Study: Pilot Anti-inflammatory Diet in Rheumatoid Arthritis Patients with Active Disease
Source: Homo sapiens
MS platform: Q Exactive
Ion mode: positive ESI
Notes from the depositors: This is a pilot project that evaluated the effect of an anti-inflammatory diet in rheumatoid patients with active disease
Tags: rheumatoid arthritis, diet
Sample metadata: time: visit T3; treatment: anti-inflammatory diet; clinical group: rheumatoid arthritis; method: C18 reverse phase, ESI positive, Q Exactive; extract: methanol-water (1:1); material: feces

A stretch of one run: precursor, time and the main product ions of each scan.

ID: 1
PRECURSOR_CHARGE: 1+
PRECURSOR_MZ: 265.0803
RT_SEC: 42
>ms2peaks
70.0661 / 0.13, 84.0818 / 0.13, 86.0970 / 0.12, 102.0552 / 0.18, 122.0719 / 0.21, 165.1025 / 0.30
247.1082 / 0.11, 265.0811 / 1.00

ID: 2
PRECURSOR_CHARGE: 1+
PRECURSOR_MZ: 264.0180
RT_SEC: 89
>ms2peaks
57.0361 / 0.06, 58.9353 / 0.07, 86.0970 / 0.45, 93.0141 / 0.08, 119.9623 / 0.08, 179.0373 / 1.00
220.0273 / 0.10, 238.0401 / 0.26, 246.1492 / 0.62, 247.1002 / 0.31, 256.0505 / 0.14, 264.0180 / 0.81

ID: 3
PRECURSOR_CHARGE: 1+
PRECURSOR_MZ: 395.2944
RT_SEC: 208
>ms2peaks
55.0550 / 0.07, 81.0706 / 0.12, 83.0862 / 0.11, 95.0862 / 0.14, 107.0860 / 0.09, 119.0860 / 0.09
121.1016 / 0.12, 126.0918 / 0.14, 145.1009 / 0.07, 147.1169 / 0.09, 157.1015 / 0.08, 159.1172 / 0.07
171.1172 / 0.07, 173.1329 / 0.08, 185.1336 / 0.09, 187.1486 / 0.08, 211.1480 / 0.07, 257.1550 / 0.10
299.2014 / 0.08, 325.2172 / 0.07, 377.2314 / 0.12, 395.2946 / 1.00

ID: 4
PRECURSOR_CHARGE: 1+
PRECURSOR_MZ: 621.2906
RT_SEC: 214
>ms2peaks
68.0502 / 0.04, 122.0605 / 0.03, 124.0762 / 0.05, 142.0865 / 0.38, 148.0758 / 1.00, 174.0554 / 0.10
180.1022 / 0.03, 192.0663 / 0.03, 229.1334 / 0.08, 263.1382 / 0.04, 271.1438 / 0.08, 273.1233 / 0.03
289.1547 / 0.70, 299.1386 / 0.08, 301.1540 / 0.03, 315.1342 / 0.03, 394.2125 / 0.15, 418.2131 / 0.05
420.1916 / 0.03, 436.2234 / 0.04, 577.3027 / 0.04, 603.2792 / 0.04

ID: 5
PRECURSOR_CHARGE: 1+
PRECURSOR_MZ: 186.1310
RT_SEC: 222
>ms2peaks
61.0113 / 0.34, 62.9904 / 0.07, 75.0269 / 0.19, 77.0060 / 0.13, 79.0218 / 0.41, 81.0008 / 0.06
84.9603 / 0.03, 93.0372 / 0.39, 95.0164 / 0.24, 96.0682 / 0.03, 96.9963 / 0.03, 107.0527 / 0.12
113.9709 / 0.03, 121.0683 / 0.08, 127.0939 / 0.04, 145.1047 / 0.22, 163.1150 / 1.00, 173.9935 / 0.03
181.1240 / 0.04

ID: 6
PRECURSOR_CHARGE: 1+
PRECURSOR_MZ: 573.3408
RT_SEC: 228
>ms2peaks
126.0918 / 0.05, 148.0733 / 0.37, 179.8522 / 0.05, 202.0833 / 0.13, 227.2534 / 0.04, 264.3154 / 0.05
269.1608 / 0.07, 281.1642 / 0.05, 315.1687 / 0.05, 323.1736 / 0.86, 325.3619 / 0.06, 374.8203 / 0.06
404.2668 / 0.12, 448.2579 / 1.00, 573.3436 / 0.70

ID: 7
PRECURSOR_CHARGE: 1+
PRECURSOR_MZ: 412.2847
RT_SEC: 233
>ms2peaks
76.0401 / 0.28, 81.0707 / 0.10, 83.0860 / 0.10, 105.0703 / 0.10, 107.0859 / 0.12, 121.1016 / 0.11
135.1172 / 0.10, 147.1174 / 0.13, 157.1016 / 0.12, 158.0817 / 0.17, 159.1171 / 0.12, 183.1168 / 0.09
199.1482 / 0.11, 209.1336 / 0.28, 211.1481 / 0.12, 213.1642 / 0.12, 227.1433 / 0.19, 227.1806 / 0.16
234.2223 / 0.12, 319.2420 / 0.45, 337.2526 / 0.68, 412.2814 / 1.00

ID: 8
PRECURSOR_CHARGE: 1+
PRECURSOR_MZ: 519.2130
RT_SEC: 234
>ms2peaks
55.0550 / 0.02, 83.0864 / 0.04, 126.0919 / 0.04, 316.0970 / 0.05, 334.1078 / 1.00, 376.1183 / 0.13
394.1295 / 0.16, 459.1909 / 0.22, 501.2006 / 0.06, 519.2129 / 0.11

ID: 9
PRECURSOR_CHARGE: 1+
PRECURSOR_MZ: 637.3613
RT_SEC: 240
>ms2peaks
81.9072 / 0.03, 162.0917 / 0.08, 180.1021 / 0.13, 198.0265 / 0.03, 220.0972 / 0.04, 222.1127 / 1.00
301.1572 / 0.03, 344.8585 / 0.03, 345.1803 / 0.21, 373.1745 / 0.14, 411.1201 / 0.03, 509.2885 / 0.04
547.5548 / 0.03

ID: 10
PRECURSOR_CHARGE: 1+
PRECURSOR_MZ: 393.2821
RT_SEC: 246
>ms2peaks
81.0709 / 0.46, 83.0863 / 0.38, 85.0659 / 0.46, 93.0705 / 0.50, 95.0865 / 1.00, 107.0861 / 0.40
109.1020 / 0.42, 119.0864 / 0.48, 121.1021 / 0.47, 133.1020 / 0.41, 149.1335 / 0.40, 157.1018 / 0.70
173.1343 / 0.43, 185.1333 / 0.56, 199.1483 / 0.33, 251.1788 / 0.37, 283.1705 / 0.55, 297.1854 / 0.60
310.1012 / 0.49, 333.2410 / 0.53, 375.2675 / 0.66, 381.9055 / 0.32

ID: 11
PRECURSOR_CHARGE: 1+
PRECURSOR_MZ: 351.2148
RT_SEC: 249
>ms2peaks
80.0597 / 0.05, 81.0704 / 0.07, 83.0859 / 0.05, 95.0861 / 0.05, 95.9692 / 0.04, 119.0860 / 0.12
120.0889 / 0.11, 157.1022 / 0.06, 317.9978 / 0.05, 333.2026 / 0.10, 351.2138 / 1.00

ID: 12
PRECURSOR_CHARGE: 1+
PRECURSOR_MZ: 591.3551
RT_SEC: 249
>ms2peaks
55.0552 / 0.02, 83.0861 / 0.03, 84.0810 / 0.03, 119.0123 / 0.03, 126.0916 / 0.05, 148.0734 / 0.28
180.1022 / 0.04, 184.0735 / 0.04, 202.0842 / 1.00, 203.0911 / 0.04, 218.8965 / 0.02, 264.7283 / 0.02
287.1735 / 0.04, 299.1385 / 0.12, 301.1563 / 0.04, 327.1685 / 0.39, 343.1649 / 0.03, 392.8538 / 0.02
466.2329 / 0.11, 591.3533 / 0.12

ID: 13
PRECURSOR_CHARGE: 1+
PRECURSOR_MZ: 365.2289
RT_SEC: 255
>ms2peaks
58.0661 / 0.09, 91.0548 / 0.11, 92.0583 / 0.06, 126.0526 / 0.06, 126.0916 / 0.06, 153.0919 / 0.05
172.8716 / 0.05, 182.1971 / 0.05, 272.2494 / 0.05, 305.2085 / 0.13, 310.1013 / 0.05, 347.2242 / 0.06
365.2313 / 1.00

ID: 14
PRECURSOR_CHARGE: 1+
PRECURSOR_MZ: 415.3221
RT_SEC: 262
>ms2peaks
76.0400 / 0.16, 81.0706 / 0.31, 93.0704 / 0.19, 95.0861 / 0.36, 97.1020 / 0.16, 107.0862 / 0.23
109.1019 / 0.20, 119.0861 / 0.18, 121.1016 / 0.23, 135.1172 / 0.26, 145.1014 / 0.23, 147.1170 / 0.24
149.1331 / 0.17, 159.1174 / 0.24, 161.1331 / 0.26, 173.1328 / 0.15, 215.1800 / 0.24, 255.2105 / 0.14
273.2199 / 0.13, 340.2713 / 0.15, 397.3107 / 1.00, 415.3192 / 0.60

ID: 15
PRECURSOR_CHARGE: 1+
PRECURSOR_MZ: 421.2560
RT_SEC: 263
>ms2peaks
73.0882 / 0.05, 81.0707 / 0.10, 95.0863 / 0.10, 121.1013 / 0.08, 173.1332 / 0.07, 175.1482 / 0.06
185.1331 / 0.09, 221.1773 / 0.06, 241.9749 / 0.05, 251.2151 / 0.06, 421.2581 / 1.00

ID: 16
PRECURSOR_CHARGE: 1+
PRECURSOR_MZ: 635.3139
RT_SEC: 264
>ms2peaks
126.0917 / 0.06, 160.8438 / 0.04, 164.0476 / 0.08, 180.1028 / 0.13, 224.0608 / 0.19, 242.0708 / 0.06
331.1376 / 0.27, 343.1413 / 0.20, 345.1456 / 0.07, 349.1435 / 1.00, 367.1543 / 0.24, 385.1436 / 0.06
440.9494 / 0.05, 456.2180 / 0.08, 510.2284 / 0.19, 517.7336 / 0.05, 635.3193 / 0.08

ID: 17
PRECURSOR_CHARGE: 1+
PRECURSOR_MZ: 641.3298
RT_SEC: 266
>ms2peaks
101.0971 / 0.07, 120.0809 / 0.09, 130.9304 / 0.07, 202.7718 / 0.07, 212.0659 / 0.39, 224.0655 / 1.00
315.1693 / 0.35, 337.1505 / 0.81, 349.1502 / 0.15, 603.3478 / 0.08

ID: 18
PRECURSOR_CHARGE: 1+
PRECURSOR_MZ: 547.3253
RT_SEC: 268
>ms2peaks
66.9265 / 0.03, 81.0710 / 0.03, 93.0709 / 0.03, 180.1022 / 1.00, 240.1290 / 0.04, 243.1511 / 0.10
255.1497 / 0.36, 305.1846 / 0.05, 455.8907 / 0.03, 455.9552 / 0.03

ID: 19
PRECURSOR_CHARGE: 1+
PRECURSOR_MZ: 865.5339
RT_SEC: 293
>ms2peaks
80.9486 / 1.00, 82.9456 / 0.04, 177.1639 / 0.04, 357.2797 / 0.03, 437.2648 / 0.23, 473.2402 / 0.44
473.3233 / 0.10

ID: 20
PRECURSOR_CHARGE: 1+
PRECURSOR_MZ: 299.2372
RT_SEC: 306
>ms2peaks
57.0706 / 0.11, 67.0549 / 0.07, 81.0342 / 0.17, 81.0706 / 0.17, 93.0702 / 0.08, 95.0494 / 0.12
95.0862 / 0.15, 107.0859 / 0.08, 109.1014 / 0.07, 121.1011 / 0.12, 131.0854 / 0.09, 133.1011 / 0.11
135.1166 / 0.11, 147.1171 / 0.07, 183.1166 / 0.11, 185.1322 / 0.07, 187.1112 / 0.09, 211.1478 / 0.08
217.1950 / 0.13, 281.2267 / 0.22, 282.2781 / 0.08, 299.2357 / 1.00

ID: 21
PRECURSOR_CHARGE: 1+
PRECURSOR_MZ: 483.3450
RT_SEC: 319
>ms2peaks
86.0611 / 0.07, 86.0970 / 0.09, 104.1076 / 0.16, 109.9688 / 0.06, 115.1080 / 0.07, 125.9053 / 0.06
128.0315 / 0.06, 149.1607 / 0.07, 212.7614 / 0.08, 231.1347 / 0.14, 308.8843 / 0.07, 391.2616 / 0.08
483.3469 / 1.00

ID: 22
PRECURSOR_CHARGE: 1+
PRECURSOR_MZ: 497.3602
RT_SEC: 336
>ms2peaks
132.0850 / 0.08, 203.0206 / 0.10, 253.0956 / 0.09, 413.2021 / 0.14, 415.2123 / 0.12, 433.2691 / 0.09
469.2447 / 0.09, 497.3652 / 1.00

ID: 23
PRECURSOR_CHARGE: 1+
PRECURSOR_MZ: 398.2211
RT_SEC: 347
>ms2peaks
131.0005 / 0.20, 143.0006 / 0.13, 170.9945 / 0.22, 171.0319 / 0.16, 173.0109 / 0.16, 174.9904 / 0.42
181.0524 / 0.16, 185.0109 / 0.44, 189.0059 / 1.00, 191.0017 / 0.14, 199.0266 / 0.31, 203.0212 / 0.48
213.0422 / 0.23, 215.0575 / 0.55, 217.0540 / 0.25, 271.0840 / 0.63, 273.0797 / 0.16, 299.1158 / 0.46
337.1670 / 0.13, 339.1850 / 0.43, 373.1893 / 0.17, 375.1842 / 0.27

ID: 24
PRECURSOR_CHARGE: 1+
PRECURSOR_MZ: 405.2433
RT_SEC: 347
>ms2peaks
53.9566 / 0.05, 91.9191 / 0.07, 105.0702 / 0.06, 225.9261 / 0.07, 329.7675 / 0.06, 341.2458 / 1.00
349.3664 / 0.06, 405.2451 / 0.25

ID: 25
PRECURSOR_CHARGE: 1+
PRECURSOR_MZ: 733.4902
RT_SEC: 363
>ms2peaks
130.9999 / 0.05, 157.0160 / 0.06, 167.0369 / 0.05, 169.0167 / 0.06, 181.0521 / 0.08, 185.0113 / 0.05
187.0265 / 0.05, 189.0059 / 0.06, 195.0683 / 0.07, 199.0268 / 0.05, 203.0220 / 0.13, 213.0428 / 0.07
217.0372 / 0.05, 227.0221 / 0.12, 229.0365 / 0.06, 237.1161 / 0.05, 241.0373 / 0.23, 245.0320 / 0.09
255.0534 / 0.09, 297.0999 / 0.11, 393.1955 / 0.09, 395.2096 / 1.00

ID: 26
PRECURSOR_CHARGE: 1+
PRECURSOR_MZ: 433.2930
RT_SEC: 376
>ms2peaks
67.0549 / 0.50, 95.0862 / 0.75, 98.9849 / 0.38, 117.8922 / 0.45, 121.1018 / 0.39, 158.8257 / 0.41
169.0262 / 1.00, 289.2155 / 0.54, 350.2984 / 0.34, 373.2371 / 0.97

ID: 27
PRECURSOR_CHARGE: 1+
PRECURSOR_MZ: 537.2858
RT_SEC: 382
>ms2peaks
51.9814 / 0.01, 98.9761 / 0.02, 124.1684 / 0.01, 162.0978 / 0.01, 385.1749 / 0.02, 421.2418 / 0.02
422.2498 / 0.05, 432.8249 / 0.02, 436.2581 / 0.04, 437.2714 / 0.13, 464.2525 / 0.03, 465.2995 / 0.02
494.2642 / 0.02, 508.2449 / 0.02, 509.2928 / 0.30, 522.2620 / 0.06, 537.2864 / 1.00

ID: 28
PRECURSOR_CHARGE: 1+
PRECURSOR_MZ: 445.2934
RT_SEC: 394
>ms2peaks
66.9181 / 0.05, 69.0708 / 0.06, 93.9271 / 0.05, 149.0963 / 0.14, 150.0998 / 0.14, 303.9752 / 0.07
385.2732 / 0.11, 392.9824 / 0.07, 445.2914 / 1.00

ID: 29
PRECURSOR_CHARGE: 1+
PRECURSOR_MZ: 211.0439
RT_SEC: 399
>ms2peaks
50.9909 / 0.03, 75.8756 / 0.04, 94.0524 / 0.04, 94.0889 / 0.04, 95.0863 / 0.04, 119.9575 / 1.00
120.1241 / 0.04, 120.9656 / 0.06, 137.9681 / 0.32, 150.0667 / 0.05, 151.0116 / 0.07, 152.0070 / 0.54
160.9837 / 0.05, 168.0772 / 0.10, 169.0813 / 0.10, 169.9840 / 0.05, 187.9947 / 0.11

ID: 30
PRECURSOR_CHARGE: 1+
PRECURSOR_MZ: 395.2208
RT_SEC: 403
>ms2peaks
116.9724 / 0.23, 116.9847 / 0.20, 131.0005 / 0.18, 145.0162 / 0.17, 158.9954 / 0.31, 170.9952 / 0.13
173.0109 / 0.50, 174.9903 / 0.46, 177.0057 / 0.34, 181.0519 / 0.14, 185.0113 / 0.16, 187.0269 / 0.17
189.0059 / 0.57, 191.0219 / 0.13, 195.0685 / 0.13, 199.0268 / 0.13, 203.0213 / 0.18, 209.0838 / 0.15
313.1673 / 0.41, 331.1780 / 1.00, 349.1889 / 0.51, 367.2016 / 0.11

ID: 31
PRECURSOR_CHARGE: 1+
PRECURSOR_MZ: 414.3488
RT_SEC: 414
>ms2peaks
53.0126 / 0.02, 58.9075 / 0.02, 69.0706 / 0.03, 71.8852 / 0.02, 83.0863 / 0.03, 95.0863 / 0.05
102.1025 / 0.02, 109.1015 / 0.04, 150.0672 / 0.19, 151.0756 / 1.00, 152.0819 / 0.09, 164.0842 / 0.04
165.0920 / 0.06, 174.2063 / 0.03, 189.0913 / 0.03, 191.1068 / 0.30, 205.1225 / 0.04, 206.1262 / 0.04
310.7671 / 0.03, 414.3497 / 0.63

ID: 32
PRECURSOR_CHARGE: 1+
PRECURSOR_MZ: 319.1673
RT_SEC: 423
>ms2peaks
77.8831 / 0.04, 81.0702 / 0.07, 86.9974 / 0.05, 90.9118 / 0.05, 95.0861 / 0.06, 304.7607 / 0.05
319.1668 / 1.00

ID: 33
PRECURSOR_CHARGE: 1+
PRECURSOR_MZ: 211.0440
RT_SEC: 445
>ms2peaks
75.9655 / 0.04, 97.9054 / 0.04, 119.9574 / 0.14, 137.9672 / 0.05, 150.0670 / 0.06, 151.0115 / 0.14
151.0703 / 0.07, 152.0070 / 1.00, 168.0771 / 0.36, 169.0813 / 0.30

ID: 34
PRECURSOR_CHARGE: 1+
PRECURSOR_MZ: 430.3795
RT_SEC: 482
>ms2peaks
80.9599 / 0.04, 97.0909 / 0.04, 136.0883 / 0.05, 164.0835 / 0.35, 165.0914 / 1.00, 166.0951 / 0.06
205.1225 / 0.11, 283.8327 / 0.04, 430.3807 / 0.77

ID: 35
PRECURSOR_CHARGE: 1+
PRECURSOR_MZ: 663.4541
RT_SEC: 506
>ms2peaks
57.0708 / 0.18, 327.0789 / 0.20, 383.1414 / 0.43, 439.2041 / 0.58, 439.2646 / 0.03, 495.2667 / 1.00
551.3300 / 0.42, 607.3915 / 0.20, 663.4483 / 0.02

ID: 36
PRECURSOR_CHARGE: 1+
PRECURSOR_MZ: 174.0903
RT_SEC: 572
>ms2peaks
65.0268 / 0.03, 92.0375 / 0.15, 106.0530 / 0.04, 133.0638 / 0.28, 147.0795 / 0.05, 174.0905 / 1.00

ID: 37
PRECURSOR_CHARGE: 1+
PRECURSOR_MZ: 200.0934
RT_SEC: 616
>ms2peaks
66.0346 / 0.38, 67.0297 / 0.05, 87.0437 / 0.04, 89.8909 / 0.05, 109.0401 / 0.16, 118.0406 / 0.78
118.0530 / 0.11, 124.9109 / 0.06, 132.0563 / 0.11, 133.0639 / 0.28, 136.0511 / 0.41, 144.0566 / 0.06
158.0718 / 0.05, 159.0671 / 0.61, 159.0792 / 0.10, 160.0747 / 1.00, 200.0920 / 0.94
